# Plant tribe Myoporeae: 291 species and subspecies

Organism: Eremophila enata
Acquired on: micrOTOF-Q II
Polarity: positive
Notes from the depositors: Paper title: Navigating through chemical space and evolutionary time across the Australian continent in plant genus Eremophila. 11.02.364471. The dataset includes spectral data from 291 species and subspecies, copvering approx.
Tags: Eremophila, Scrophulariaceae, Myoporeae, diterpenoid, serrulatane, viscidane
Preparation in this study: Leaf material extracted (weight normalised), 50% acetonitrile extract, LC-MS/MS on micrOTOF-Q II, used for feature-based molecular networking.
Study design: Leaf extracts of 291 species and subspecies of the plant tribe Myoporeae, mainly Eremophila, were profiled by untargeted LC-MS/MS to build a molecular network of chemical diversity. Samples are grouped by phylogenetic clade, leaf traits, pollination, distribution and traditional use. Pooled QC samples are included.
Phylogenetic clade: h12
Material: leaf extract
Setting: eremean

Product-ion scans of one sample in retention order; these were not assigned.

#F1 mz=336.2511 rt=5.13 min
[100.075,100%]|[178.159,72%]|[197.128,36%]|[214.152,30%]|[70.063,24%]|[114.091,21%]|[213.160,15%]|[206.156,15%]|[169.133,13%]|[294.266,12%].

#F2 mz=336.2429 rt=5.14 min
[100.075,100%]|[178.159,91%]|[197.127,30%]|[171.147,24%]|[70.065,22%]|[213.158,22%]|[206.161,21%]|[72.082,18%]|[114.091,18%]|[110.097,16%].

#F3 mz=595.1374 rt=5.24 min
[287.058,100%]|[449.113,32%]|[288.056,12%]|[450.123,8%]|[287.168,7%]|[71.051,7%]|[451.149,6%].

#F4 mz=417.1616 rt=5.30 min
[121.101,100%]|[149.096,86%]|[167.068,15%]|[167.104,14%]|[93.071,10%]|[131.087,9%]|[121.065,7%]|[141.018,7%]|[105.083,7%]|[241.145,6%].

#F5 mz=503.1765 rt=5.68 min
[137.059,100%]|[311.134,59%]|[175.076,39%]|[323.127,26%]|[279.101,23%]|[161.059,22%]|[312.137,18%]|[291.099,16%]|[187.074,11%]|[251.106,11%].

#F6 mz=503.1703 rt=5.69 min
[137.060,100%]|[311.124,51%]|[175.074,25%]|[161.059,19%]|[279.104,18%]|[323.147,16%]|[187.080,13%]|[199.072,10%]|[291.100,10%]|[251.101,10%].

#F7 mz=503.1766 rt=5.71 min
[137.059,100%]|[311.124,58%]|[311.164,28%]|[323.131,28%]|[175.075,27%]|[291.099,19%]|[161.063,17%]|[279.100,16%]|[292.106,13%]|[312.130,11%].

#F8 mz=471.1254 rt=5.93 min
[163.039,100%]|[85.027,58%]|[71.049,39%]|[129.055,27%]|[325.095,25%]|[147.064,18%]|[164.041,11%]|[99.043,6%]|[83.048,5%]|[181.043,4%].

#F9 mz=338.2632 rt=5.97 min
[180.174,100%]|[100.076,57%]|[197.128,37%]|[181.181,22%]|[214.152,16%]|[213.158,15%]|[112.112,14%]|[114.088,14%]|[169.131,13%]|[177.053,10%].

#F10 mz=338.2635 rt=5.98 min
[180.173,100%]|[100.074,41%]|[197.125,16%]|[214.155,13%]|[171.148,11%]|[114.093,10%]|[155.112,9%]|[213.163,9%]|[181.179,9%]|[151.107,8%].

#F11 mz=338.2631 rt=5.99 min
[180.174,100%]|[100.074,68%]|[197.129,31%]|[214.154,13%]|[181.177,11%]|[114.091,11%]|[169.133,11%]|[296.267,10%]|[208.167,10%]|[171.146,9%].

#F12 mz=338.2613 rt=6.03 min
[180.173,100%]|[100.074,65%]|[197.131,23%]|[208.170,22%]|[114.090,17%]|[181.176,17%]|[214.155,15%]|[72.080,15%]|[109.099,11%]|[213.159,10%].

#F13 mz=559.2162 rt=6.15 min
[177.057,100%]|[195.066,57%]|[343.156,38%]|[155.105,33%]|[167.104,28%]|[149.059,22%]|[344.156,19%]|[179.072,19%]|[121.101,18%]|[361.169,18%].

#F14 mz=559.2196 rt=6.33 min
[177.055,100%]|[195.065,66%]|[167.105,44%]|[343.154,38%]|[149.057,25%]|[155.106,24%]|[361.163,21%]|[149.095,20%]|[185.117,16%]|[167.070,14%].

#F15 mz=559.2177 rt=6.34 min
[177.054,100%]|[195.065,62%]|[343.152,53%]|[167.106,52%]|[155.106,33%]|[149.059,18%]|[361.159,17%]|[149.096,15%]|[167.070,15%]|[185.113,15%].

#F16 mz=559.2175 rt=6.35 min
[177.054,100%]|[195.065,55%]|[167.106,41%]|[343.152,38%]|[155.104,32%]|[361.165,23%]|[149.058,22%]|[185.117,19%]|[149.094,16%]|[121.101,10%].

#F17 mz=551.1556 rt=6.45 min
[177.054,100%]|[339.108,17%]|[178.057,15%]|[195.064,10%]|[321.099,8%]|[149.058,5%]|[247.102,4%]|[129.058,4%]|[293.153,4%]|[196.058,4%].

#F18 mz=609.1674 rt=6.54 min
[301.070,100%]|[463.122,67%]|[464.126,15%]|[302.076,13%]|[163.033,13%]|[147.062,8%]|[86.034,6%]|[85.030,6%]|[129.067,6%]|[609.161,6%].

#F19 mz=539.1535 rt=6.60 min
[179.070,100%]|[197.080,60%]|[181.048,57%]|[163.039,35%]|[151.074,25%]|[180.067,16%]|[135.077,10%]|[133.063,8%]|[161.058,7%]|[182.053,6%].

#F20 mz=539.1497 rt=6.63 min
[179.071,100%]|[197.082,81%]|[181.052,55%]|[163.038,36%]|[177.055,20%]|[198.084,20%]|[180.073,17%]|[161.050,11%]|[149.100,10%]|[151.076,9%].

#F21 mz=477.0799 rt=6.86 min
[301.071,100%]|[302.072,17%]|[163.038,17%]|[391.155,6%]|[437.678,5%]|[286.044,5%].

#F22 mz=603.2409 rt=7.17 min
[167.105,100%]|[149.094,60%]|[179.070,51%]|[329.162,43%]|[327.160,38%]|[121.099,37%]|[299.150,32%]|[155.100,31%]|[311.148,30%]|[127.040,25%].

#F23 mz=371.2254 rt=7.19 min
[301.212,100%]|[319.227,86%]|[337.240,40%]|[133.099,39%]|[107.085,34%]|[147.116,34%]|[95.085,34%]|[355.243,31%]|[283.205,30%]|[121.100,30%].

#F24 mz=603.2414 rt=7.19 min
[167.106,100%]|[329.159,65%]|[149.096,63%]|[179.067,47%]|[327.160,46%]|[121.102,36%]|[155.108,35%]|[299.151,27%]|[311.149,24%]|[345.166,22%].

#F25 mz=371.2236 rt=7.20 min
[319.225,100%]|[301.214,82%]|[337.236,61%]|[95.087,41%]|[133.103,30%]|[355.243,29%]|[283.211,29%]|[81.069,27%]|[107.085,27%]|[111.082,27%].

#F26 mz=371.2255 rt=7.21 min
[319.224,100%]|[301.214,87%]|[337.236,48%]|[109.101,37%]|[320.228,35%]|[95.086,35%]|[81.069,35%]|[107.085,33%]|[283.211,32%]|[119.086,30%].

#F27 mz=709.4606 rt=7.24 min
[355.248,100%]|[356.248,28%]|[319.221,16%]|[337.245,15%]|[177.056,7%]|[371.257,7%]|[338.233,7%]|[357.247,5%]|[339.306,5%]|[320.222,5%].

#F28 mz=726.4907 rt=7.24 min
[355.248,100%]|[356.252,26%]|[372.275,18%]|[371.244,6%]|[335.235,6%]|[373.287,5%]|[357.240,5%]|[341.117,3%]|[117.070,3%]|[319.227,3%].

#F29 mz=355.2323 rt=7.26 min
[95.085,100%]|[301.213,77%]|[121.099,74%]|[319.221,65%]|[119.086,59%]|[133.102,55%]|[135.116,53%]|[109.102,51%]|[107.086,49%]|[147.116,47%].

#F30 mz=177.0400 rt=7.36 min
[103.053,100%]|[77.038,82%]|[91.054,73%]|[131.050,55%]|[105.070,47%]|[79.053,41%]|[93.070,39%]|[121.065,28%]|[159.046,18%]|[162.030,17%].

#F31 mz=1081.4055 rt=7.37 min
[379.173,100%]|[361.163,93%]|[343.153,33%]|[177.054,27%]|[380.181,20%]|[362.165,18%]|[195.066,17%]|[344.156,7%]|[541.222,5%]|[381.186,3%].

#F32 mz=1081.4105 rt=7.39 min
[379.174,100%]|[361.164,86%]|[343.153,34%]|[380.176,22%]|[177.054,21%]|[362.167,16%]|[195.066,16%]|[344.154,5%]|[541.230,5%]|[381.180,3%].

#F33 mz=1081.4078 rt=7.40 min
[379.173,100%]|[361.164,89%]|[343.153,32%]|[380.179,21%]|[177.055,20%]|[195.064,18%]|[362.168,16%]|[344.157,7%]|[541.217,4%]|[363.170,3%].

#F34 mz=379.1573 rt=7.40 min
[149.060,100%]|[177.054,62%]|[121.063,26%]|[195.068,11%]|[150.062,10%]|[167.072,10%]|[178.056,9%]|[81.070,4%]|[93.069,4%]|[91.055,3%].

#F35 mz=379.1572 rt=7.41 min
[149.059,100%]|[177.054,57%]|[121.065,23%]|[167.070,16%]|[195.068,11%]|[150.062,11%]|[178.058,7%]|[93.073,3%]|[105.068,3%]|[107.051,3%].

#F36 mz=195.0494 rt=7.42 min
[121.064,100%]|[91.054,39%]|[93.070,37%]|[77.038,31%]|[149.059,21%]|[103.051,20%]|[81.070,11%]|[105.068,9%]|[122.065,9%]|[131.042,8%].

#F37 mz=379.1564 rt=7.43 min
[149.058,100%]|[177.055,48%]|[121.063,20%]|[150.061,13%]|[167.069,11%]|[195.065,8%]|[178.058,7%]|[167.104,5%]|[81.069,4%]|[196.073,3%].

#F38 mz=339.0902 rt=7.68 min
[177.054,100%]|[145.028,23%]|[147.121,16%]|[93.069,15%]|[97.105,13%]|[81.071,13%]|[109.099,12%]|[95.089,10%]|[133.104,9%]|[119.086,8%].

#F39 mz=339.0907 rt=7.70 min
[177.054,100%]|[145.027,15%]|[178.056,13%]|[95.085,12%]|[107.087,9%]|[109.099,9%]|[121.100,7%]|[81.069,6%]|[97.100,6%]|[93.067,6%].

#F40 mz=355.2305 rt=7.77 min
[95.085,100%]|[107.084,78%]|[121.102,75%]|[81.069,73%]|[109.101,70%]|[301.213,70%]|[147.115,62%]|[123.116,62%]|[133.099,50%]|[159.116,48%].

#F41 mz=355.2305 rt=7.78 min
[95.084,100%]|[121.101,83%]|[93.068,82%]|[107.084,81%]|[147.116,75%]|[81.070,70%]|[109.100,69%]|[123.117,68%]|[301.216,64%]|[83.085,55%].

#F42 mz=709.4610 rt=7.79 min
[337.234,100%]|[355.247,70%]|[338.238,24%]|[319.228,20%]|[356.250,18%]|[353.233,7%]|[357.233,5%]|[339.235,2%].

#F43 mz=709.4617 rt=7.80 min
[337.236,100%]|[355.246,62%]|[338.239,19%]|[356.249,16%]|[319.223,15%]|[357.252,5%]|[354.233,5%]|[320.226,5%]|[353.229,4%]|[339.241,4%].

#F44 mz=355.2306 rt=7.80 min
[81.068,100%]|[95.084,99%]|[107.085,82%]|[301.215,78%]|[147.117,67%]|[109.101,66%]|[119.085,63%]|[133.102,59%]|[121.100,59%]|[123.115,50%].

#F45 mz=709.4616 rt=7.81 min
[337.235,100%]|[355.246,64%]|[319.224,20%]|[356.251,18%]|[338.238,17%]|[353.229,8%]|[357.249,6%]|[320.232,5%]|[339.244,5%]|[301.209,3%].

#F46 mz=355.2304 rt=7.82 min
[109.101,100%]|[95.086,98%]|[147.117,79%]|[93.069,76%]|[81.068,75%]|[301.217,73%]|[121.101,72%]|[123.117,72%]|[83.085,70%]|[119.085,69%].

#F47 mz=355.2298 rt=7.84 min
[107.085,100%]|[95.085,89%]|[109.101,75%]|[81.068,74%]|[123.115,64%]|[121.102,63%]|[147.116,57%]|[199.147,56%]|[133.100,55%]|[161.130,55%].

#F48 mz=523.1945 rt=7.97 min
[177.054,100%]|[149.058,24%]|[195.065,21%]|[121.098,18%]|[167.106,12%]|[343.152,12%]|[167.070,11%]|[178.058,10%]|[325.135,7%]|[150.059,6%].

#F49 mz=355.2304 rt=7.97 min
[95.085,100%]|[93.070,85%]|[107.085,82%]|[109.101,80%]|[133.101,76%]|[81.069,74%]|[147.116,70%]|[301.215,65%]|[119.085,62%]|[121.101,61%].

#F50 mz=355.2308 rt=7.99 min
[95.085,100%]|[93.069,83%]|[107.084,80%]|[147.115,73%]|[109.101,72%]|[121.099,69%]|[301.214,64%]|[81.069,64%]|[133.101,57%]|[119.085,47%].

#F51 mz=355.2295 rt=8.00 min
[109.101,100%]|[95.085,93%]|[107.086,86%]|[93.070,82%]|[147.116,80%]|[81.069,72%]|[121.100,66%]|[301.215,60%]|[161.132,58%]|[133.100,56%].

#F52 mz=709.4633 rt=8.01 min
[355.246,100%]|[337.235,88%]|[319.227,28%]|[356.248,26%]|[338.240,18%]|[301.217,12%]|[320.233,5%]|[302.221,4%]|[357.249,3%]|[339.246,2%].

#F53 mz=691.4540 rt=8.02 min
[337.236,100%]|[355.246,58%]|[319.224,28%]|[338.238,21%]|[356.251,13%]|[301.207,9%]|[320.219,7%]|[339.254,5%]|[255.209,3%]|[289.234,2%].

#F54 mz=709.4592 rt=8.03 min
[355.246,100%]|[337.236,85%]|[319.226,24%]|[356.251,22%]|[338.236,19%]|[301.218,10%]|[320.230,6%]|[302.217,3%]|[357.254,3%]|[273.223,2%].

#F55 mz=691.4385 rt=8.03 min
[337.236,100%]|[355.247,48%]|[319.225,22%]|[338.239,22%]|[356.244,18%]|[301.204,7%]|[339.253,5%]|[317.203,4%]|[357.238,4%]|[335.244,3%].

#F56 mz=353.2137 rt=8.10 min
[95.084,100%]|[107.085,73%]|[109.100,71%]|[121.100,71%]|[161.133,58%]|[301.215,56%]|[119.085,55%]|[93.070,54%]|[81.070,53%]|[147.115,52%].

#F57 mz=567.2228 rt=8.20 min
[149.094,100%]|[311.150,41%]|[167.105,29%]|[293.138,23%]|[150.098,17%]|[312.151,12%]|[179.070,10%]|[127.036,8%]|[145.048,7%]|[239.079,6%].

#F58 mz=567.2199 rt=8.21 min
[149.096,100%]|[311.147,38%]|[167.107,29%]|[293.138,20%]|[179.067,17%]|[150.097,10%]|[312.157,10%]|[168.107,6%]|[197.079,4%]|[311.227,4%].

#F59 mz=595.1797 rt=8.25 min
[177.053,100%]|[287.050,20%]|[178.057,11%]|[179.067,10%]|[339.105,8%]|[163.034,5%]|[287.150,4%]|[91.064,3%]|[205.078,3%].

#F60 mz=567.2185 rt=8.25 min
[149.096,100%]|[311.146,66%]|[167.103,32%]|[293.140,29%]|[150.097,23%]|[179.069,13%]|[312.150,9%]|[312.194,7%]|[207.156,6%]|[93.073,6%].

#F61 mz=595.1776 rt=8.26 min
[177.054,100%]|[178.055,17%]|[339.100,14%]|[287.051,12%]|[147.044,6%]|[179.065,6%]|[340.112,6%]|[321.094,5%]|[239.104,4%]|[196.191,3%].

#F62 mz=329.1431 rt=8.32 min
[149.096,100%]|[121.101,29%]|[93.069,21%]|[81.069,20%]|[69.031,17%]|[111.042,16%]|[150.102,15%]|[127.036,14%]|[167.106,14%]|[85.026,12%].

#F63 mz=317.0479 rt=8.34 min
[302.039,100%]|[303.045,19%]|[131.085,5%]|[145.103,3%]|[81.069,3%]|[274.040,3%]|[95.087,3%]|[143.094,3%]|[119.084,3%]|[109.061,3%].

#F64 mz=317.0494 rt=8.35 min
[302.042,100%]|[303.044,18%]|[274.055,3%]|[157.100,3%]|[304.048,2%]|[145.104,2%]|[121.100,2%].

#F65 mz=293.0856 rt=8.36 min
[147.044,100%]|[148.047,12%]|[119.049,12%]|[131.082,5%]|[211.142,5%]|[229.159,5%]|[83.047,5%]|[105.074,4%]|[91.056,4%]|[101.059,3%].

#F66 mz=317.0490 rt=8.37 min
[302.041,100%]|[303.045,19%]|[274.047,7%]|[304.039,4%]|[131.082,3%]|[302.160,2%].

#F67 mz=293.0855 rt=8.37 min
[147.043,100%]|[148.046,11%]|[119.049,10%]|[229.160,6%]|[91.055,6%]|[133.101,5%]|[131.087,4%]|[211.148,4%]|[105.068,4%]|[201.162,4%].

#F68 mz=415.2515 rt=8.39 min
[301.216,100%]|[319.230,78%]|[283.205,46%]|[109.100,39%]|[302.217,37%]|[107.084,34%]|[255.212,34%]|[121.100,33%]|[163.146,33%]|[95.084,33%].

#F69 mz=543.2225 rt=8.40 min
[177.053,100%]|[169.121,61%]|[345.170,60%]|[195.064,22%]|[149.057,18%]|[123.116,16%]|[346.168,15%]|[327.157,15%]|[363.180,14%]|[178.055,12%].

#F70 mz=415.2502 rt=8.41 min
[301.217,100%]|[319.228,52%]|[302.220,40%]|[283.204,37%]|[107.083,34%]|[95.086,28%]|[255.213,28%]|[133.098,27%]|[121.101,26%]|[273.222,26%].

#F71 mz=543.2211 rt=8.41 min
[177.053,100%]|[345.168,56%]|[169.121,46%]|[195.064,18%]|[327.159,16%]|[149.060,13%]|[346.170,12%]|[363.179,12%]|[123.114,12%]|[178.057,9%].

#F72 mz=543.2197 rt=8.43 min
[177.054,100%]|[345.167,59%]|[169.122,49%]|[195.065,23%]|[178.058,18%]|[346.177,16%]|[149.057,16%]|[123.114,15%]|[363.177,15%]|[187.132,13%].

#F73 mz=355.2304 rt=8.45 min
[95.084,100%]|[107.085,81%]|[147.115,78%]|[81.069,72%]|[121.101,68%]|[301.212,67%]|[109.101,64%]|[93.069,59%]|[133.100,52%]|[135.114,52%].

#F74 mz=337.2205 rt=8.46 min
[109.101,100%]|[95.086,91%]|[107.085,85%]|[81.070,81%]|[147.115,69%]|[133.101,63%]|[83.083,62%]|[123.116,59%]|[93.069,59%]|[121.101,51%].

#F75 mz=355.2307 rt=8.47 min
[95.085,100%]|[109.100,84%]|[81.070,78%]|[107.085,74%]|[147.115,71%]|[121.101,70%]|[301.213,65%]|[93.070,64%]|[123.115,49%]|[133.100,48%].

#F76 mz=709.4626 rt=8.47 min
[337.236,100%]|[355.246,62%]|[338.238,22%]|[356.249,16%]|[319.225,15%]|[339.246,5%]|[301.210,4%]|[320.233,4%]|[357.260,4%].

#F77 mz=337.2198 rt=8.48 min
[107.084,100%]|[95.086,79%]|[81.069,78%]|[147.114,72%]|[93.069,60%]|[133.100,58%]|[105.068,51%]|[145.099,50%]|[83.085,49%]|[123.114,48%].

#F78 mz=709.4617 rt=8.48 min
[337.236,100%]|[355.246,60%]|[338.239,21%]|[356.249,15%]|[319.224,14%]|[301.214,3%]|[320.231,3%]|[357.260,3%]|[339.246,3%].

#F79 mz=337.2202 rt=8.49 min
[107.085,100%]|[95.085,97%]|[93.069,87%]|[81.069,84%]|[83.084,79%]|[121.099,77%]|[109.101,76%]|[147.115,64%]|[119.085,57%]|[145.100,56%].

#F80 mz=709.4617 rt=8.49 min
[337.236,100%]|[355.246,64%]|[338.241,23%]|[319.225,15%]|[356.250,15%]|[320.227,3%]|[339.238,3%]|[301.215,3%]|[357.257,3%].

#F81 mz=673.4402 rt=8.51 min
[337.237,100%]|[319.227,31%]|[338.241,22%]|[301.216,10%]|[273.223,9%]|[339.242,4%]|[320.239,4%]|[302.217,3%]|[255.208,3%]|[127.111,3%].

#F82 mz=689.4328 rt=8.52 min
[337.236,100%]|[319.226,22%]|[338.241,16%]|[355.246,14%]|[335.221,12%]|[301.213,10%]|[317.211,7%]|[320.228,6%]|[336.224,5%]|[273.220,5%].

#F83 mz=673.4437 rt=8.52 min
[337.234,100%]|[319.223,28%]|[338.236,17%]|[301.214,10%]|[320.235,10%]|[273.220,7%]|[339.241,3%]|[300.183,3%]|[201.174,3%]|[321.236,3%].

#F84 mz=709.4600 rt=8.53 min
[337.236,100%]|[355.247,75%]|[338.240,22%]|[356.249,18%]|[319.225,16%]|[301.211,5%]|[320.228,3%]|[357.250,3%]|[339.237,3%].

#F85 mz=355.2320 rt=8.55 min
[109.100,100%]|[107.085,94%]|[95.085,89%]|[81.068,82%]|[121.100,76%]|[301.215,68%]|[161.131,67%]|[133.101,66%]|[147.116,63%]|[93.069,61%].

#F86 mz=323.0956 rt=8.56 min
[177.053,100%]|[145.027,26%]|[178.058,10%]|[117.032,4%]|[146.033,3%]|[179.057,2%].

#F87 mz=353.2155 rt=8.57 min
[95.085,100%]|[81.069,97%]|[107.085,91%]|[121.101,82%]|[109.101,80%]|[93.070,76%]|[301.212,72%]|[119.084,70%]|[147.115,69%]|[173.132,59%].

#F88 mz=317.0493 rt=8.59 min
[302.040,100%]|[303.043,15%]|[145.099,7%]|[133.098,6%]|[69.070,6%]|[93.072,5%]|[81.068,5%]|[301.051,5%]|[147.115,4%]|[159.118,4%].

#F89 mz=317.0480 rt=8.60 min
[302.041,100%]|[303.043,16%]|[301.034,5%]|[304.037,3%]|[274.048,3%]|[229.193,2%].

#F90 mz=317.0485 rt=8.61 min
[302.040,100%]|[303.044,16%]|[301.033,5%]|[274.047,3%].

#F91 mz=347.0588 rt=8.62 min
[332.053,100%]|[317.030,76%]|[333.052,17%]|[318.031,12%]|[257.221,8%]|[283.177,7%]|[319.063,7%]|[331.190,7%]|[145.111,6%]|[153.022,6%].

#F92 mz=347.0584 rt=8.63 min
[317.026,100%]|[332.051,97%]|[333.050,27%]|[318.027,9%]|[334.063,5%]|[289.035,4%]|[288.330,3%]|[313.169,3%]|[211.121,3%]|[319.038,3%].

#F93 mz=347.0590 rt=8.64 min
[332.052,100%]|[317.029,66%]|[333.056,14%]|[318.031,13%]|[289.030,6%]|[261.039,3%]|[334.061,3%].

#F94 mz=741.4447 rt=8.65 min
[371.240,100%]|[372.243,36%]|[319.221,14%]|[337.236,12%]|[338.245,8%]|[123.114,6%]|[299.184,6%]|[356.265,6%]|[109.063,5%]|[109.093,5%].

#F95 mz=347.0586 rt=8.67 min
[332.051,100%]|[317.028,63%]|[333.053,17%]|[318.031,11%]|[334.063,3%]|[289.034,3%]|[315.053,2%]|[261.041,2%].

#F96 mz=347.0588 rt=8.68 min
[332.052,100%]|[317.028,63%]|[333.055,16%]|[318.029,11%]|[289.032,3%]|[334.061,3%]|[261.036,2%]|[315.047,2%].

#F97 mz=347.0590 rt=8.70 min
[332.052,100%]|[317.028,57%]|[333.054,15%]|[318.030,9%]|[289.031,3%]|[334.056,3%].

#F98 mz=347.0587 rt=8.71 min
[332.052,100%]|[317.029,59%]|[333.056,14%]|[318.032,9%]|[334.062,3%]|[289.038,2%].

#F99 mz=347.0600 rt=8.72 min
[332.052,100%]|[317.028,62%]|[333.054,16%]|[318.030,9%]|[289.035,3%]|[334.057,3%].

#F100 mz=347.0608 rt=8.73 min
[332.052,100%]|[317.028,59%]|[333.052,17%]|[318.033,10%]|[289.036,3%]|[334.063,3%]|[314.045,2%]|[332.197,2%].
